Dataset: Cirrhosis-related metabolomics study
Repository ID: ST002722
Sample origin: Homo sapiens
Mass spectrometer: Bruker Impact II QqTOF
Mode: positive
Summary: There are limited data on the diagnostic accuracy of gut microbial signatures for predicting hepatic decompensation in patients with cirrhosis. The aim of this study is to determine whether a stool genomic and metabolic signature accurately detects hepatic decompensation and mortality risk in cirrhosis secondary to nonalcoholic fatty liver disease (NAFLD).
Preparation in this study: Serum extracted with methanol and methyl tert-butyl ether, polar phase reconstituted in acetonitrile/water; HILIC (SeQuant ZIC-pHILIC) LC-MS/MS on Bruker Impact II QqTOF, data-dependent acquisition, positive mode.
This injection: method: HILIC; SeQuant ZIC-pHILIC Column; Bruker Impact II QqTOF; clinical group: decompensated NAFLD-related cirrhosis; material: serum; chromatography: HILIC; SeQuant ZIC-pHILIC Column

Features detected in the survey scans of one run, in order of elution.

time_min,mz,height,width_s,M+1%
1.99,872.614,4.6e3,12,90
1.99,501.358,4.6e3,18,-
1.99,677.480,4.6e3,18,-
1.99,879.623,4.5e3,24,74
1.99,895.128,4.3e3,12,-
1.99,857.609,3.9e3,24,76
1.99,982.691,3.8e3,21,-
1.99,479.345,3.6e3,21,-
1.99,996.704,3.5e3,15,-
1.99,641.456,3.1e3,18,-
1.99,901.635,2.8e3,15,107
1.99,583.085,2.6e3,12,97
1.99,607.437,2.5e3,18,-
2.04,581.246,3.6e4,21,39
2.04,283.113,1.3e4,18,-
2.04,749.525,1.1e4,21,54
2.04,492.323,1.1e4,18,33
2.04,706.499,1.0e4,18,31
2.04,299.145,1.0e4,15,-
2.04,807.566,1.0e4,15,60
2.04,478.307,6.3e3,18,-
2.04,545.385,5.5e3,18,57
2.04,329.156,5.4e3,24,-
2.04,801.058,5.3e3,15,60
2.04,428.326,5.2e3,15,-
2.04,887.621,4.8e3,18,89
2.04,284.119,4.4e3,12,-
2.04,910.635,4.4e3,24,-
2.04,909.642,4.3e3,18,-
2.04,794.060,4.2e3,12,134
2.04,384.301,4.1e3,15,-
2.04,295.114,3.9e3,18,-
2.04,923.647,3.8e3,21,68
2.04,596.922,3.7e3,15,-
2.04,896.624,3.7e3,21,-
2.04,568.409,3.6e3,18,-
2.04,916.641,3.5e3,15,85
2.04,881.114,3.4e3,15,100
2.04,939.666,3.1e3,15,-
2.04,968.676,3.1e3,27,-
